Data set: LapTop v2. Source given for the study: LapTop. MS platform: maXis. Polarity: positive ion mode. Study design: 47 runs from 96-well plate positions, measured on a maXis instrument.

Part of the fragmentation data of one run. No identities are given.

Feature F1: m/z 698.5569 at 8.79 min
| m/z | rel. int. |
|---|---|
| 226.949 | 100 |
| 417.226 | 92 |
| 445.258 | 60 |
| 696.488 | 60 |
| 311.295 | 57 |
| 696.128 | 57 |
| 158.963 | 47 |
| 417.260 | 42 |
| 430.912 | 41 |
| 629.477 | 40 |
| 415.213 | 39 |
| 566.895 | 38 |
| 415.264 | 36 |
| 489.309 | 33 |
| 679.451 | 33 |
| 554.017 | 32 |
| 385.232 | 31 |
| 661.967 | 31 |

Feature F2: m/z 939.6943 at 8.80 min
| m/z | rel. int. |
|---|---|
| 226.953 | 100 |
| 659.374 | 64 |
| 683.359 | 59 |
| 158.965 | 47 |
| 659.335 | 37 |
| 660.370 | 36 |
| 687.388 | 36 |
| 243.085 | 33 |
| 777.556 | 33 |
| 935.635 | 32 |
| 443.249 | 32 |
| 192.190 | 31 |
| 838.585 | 30 |
| 869.576 | 30 |
| 871.653 | 30 |
| 66.030 | 30 |
| 684.358 | 28 |
| 289.100 | 28 |

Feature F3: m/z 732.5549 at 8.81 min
| m/z | rel. int. |
|---|---|
| 698.485 | 100 |
| 698.986 | 77 |
| 699.487 | 51 |
| 729.525 | 36 |
| 699.989 | 34 |
| 730.510 | 31 |
| 730.526 | 25 |
| 226.953 | 18 |
| 700.482 | 15 |
| 730.628 | 14 |
| 317.168 | 14 |
| 688.438 | 13 |
| 263.190 | 12 |
| 668.502 | 12 |
| 265.964 | 12 |
| 730.166 | 12 |
| 525.346 | 11 |
| 194.992 | 11 |

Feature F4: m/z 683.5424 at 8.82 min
| m/z | rel. int. |
|---|---|
| 401.229 | 100 |
| 403.243 | 27 |
| 185.135 | 17 |
| 680.497 | 16 |
| 681.464 | 16 |
| 402.236 | 16 |
| 430.263 | 14 |
| 218.130 | 13 |
| 401.181 | 12 |
| 366.145 | 12 |
| 545.425 | 12 |
| 202.871 | 11 |
| 637.051 | 11 |
| 668.698 | 11 |
| 617.489 | 10 |
| 304.973 | 10 |
| 337.100 | 10 |
| 554.383 | 10 |

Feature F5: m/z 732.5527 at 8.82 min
| m/z | rel. int. |
|---|---|
| 698.485 | 100 |
| 698.983 | 40 |
| 699.487 | 28 |
| 729.519 | 26 |
| 699.994 | 22 |
| 732.551 | 16 |
| 730.542 | 14 |
| 362.924 | 12 |
| 728.514 | 9 |
| 731.029 | 9 |
| 697.505 | 9 |
| 226.952 | 8 |
| 700.486 | 8 |
| 669.501 | 8 |
| 729.050 | 7 |
| 475.314 | 7 |
| 361.240 | 7 |
| 190.070 | 6 |

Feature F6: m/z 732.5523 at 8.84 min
| m/z | rel. int. |
|---|---|
| 698.485 | 100 |
| 698.989 | 67 |
| 699.488 | 30 |
| 226.951 | 22 |
| 729.521 | 21 |
| 730.526 | 19 |
| 699.983 | 18 |
| 732.542 | 15 |
| 705.821 | 11 |
| 730.457 | 9 |
| 575.439 | 8 |
| 417.204 | 8 |
| 706.456 | 7 |
| 362.922 | 7 |
| 475.305 | 7 |
| 450.287 | 6 |
| 697.474 | 6 |
| 699.115 | 6 |

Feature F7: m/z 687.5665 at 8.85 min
| m/z | rel. int. |
|---|---|
| 685.497 | 100 |
| 685.442 | 80 |
| 684.476 | 54 |
| 683.959 | 30 |
| 173.153 | 25 |
| 431.280 | 24 |
| 402.239 | 23 |
| 403.241 | 22 |
| 405.254 | 20 |
| 617.489 | 19 |
| 265.966 | 18 |
| 401.231 | 17 |
| 602.437 | 17 |
| 429.265 | 17 |
| 405.218 | 16 |
| 661.959 | 16 |
| 226.957 | 15 |
| 378.238 | 15 |

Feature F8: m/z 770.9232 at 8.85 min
| m/z | rel. int. |
|---|---|
| 767.592 | 100 |
| 430.912 | 89 |
| 362.926 | 88 |
| 226.950 | 86 |
| 768.548 | 72 |
| 498.896 | 44 |
| 699.466 | 41 |
| 294.936 | 40 |
| 768.611 | 38 |
| 701.493 | 32 |
| 281.180 | 30 |
| 616.531 | 29 |
| 627.387 | 27 |
| 767.054 | 27 |
| 202.079 | 27 |
| 634.865 | 27 |
| 725.495 | 27 |
| 430.982 | 26 |

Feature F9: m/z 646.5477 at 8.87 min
| m/z | rel. int. |
|---|---|
| 333.171 | 100 |
| 389.231 | 61 |
| 361.238 | 48 |
| 363.204 | 48 |
| 644.441 | 45 |
| 233.077 | 41 |
| 643.433 | 39 |
| 362.234 | 38 |
| 361.200 | 38 |
| 643.470 | 36 |
| 331.144 | 35 |
| 254.993 | 34 |
| 265.149 | 33 |
| 619.268 | 33 |
| 335.184 | 31 |
| 576.502 | 31 |
| 644.480 | 31 |
| 129.984 | 30 |

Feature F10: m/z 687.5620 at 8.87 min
| m/z | rel. int. |
|---|---|
| 685.495 | 100 |
| 401.221 | 55 |
| 685.432 | 50 |
| 685.999 | 45 |
| 429.264 | 39 |
| 173.154 | 34 |
| 265.955 | 29 |
| 683.947 | 27 |
| 226.950 | 27 |
| 402.229 | 23 |
| 590.460 | 19 |
| 301.204 | 17 |
| 320.096 | 17 |
| 405.264 | 17 |
| 485.345 | 17 |
| 431.276 | 16 |
| 366.185 | 15 |
| 683.500 | 15 |

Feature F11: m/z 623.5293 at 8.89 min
| m/z | rel. int. |
|---|---|
| 211.094 | 100 |
| 395.367 | 51 |
| 212.100 | 29 |
| 621.473 | 24 |
| 159.113 | 21 |
| 161.132 | 21 |
| 145.104 | 21 |
| 620.424 | 20 |
| 213.171 | 15 |
| 197.975 | 15 |
| 368.891 | 14 |
| 109.101 | 13 |
| 111.117 | 13 |
| 381.261 | 13 |
| 396.363 | 13 |
| 199.146 | 13 |
| 296.138 | 12 |
| 580.313 | 12 |

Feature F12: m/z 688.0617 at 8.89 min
| m/z | rel. int. |
|---|---|
| 685.498 | 100 |
| 686.501 | 86 |
| 685.431 | 82 |
| 686.431 | 82 |
| 429.263 | 70 |
| 684.490 | 39 |
| 401.234 | 34 |
| 686.000 | 32 |
| 231.196 | 32 |
| 431.273 | 30 |
| 403.202 | 30 |
| 403.247 | 29 |
| 487.313 | 28 |
| 377.902 | 26 |
| 387.212 | 26 |
| 633.517 | 24 |
| 371.243 | 23 |
| 145.193 | 23 |
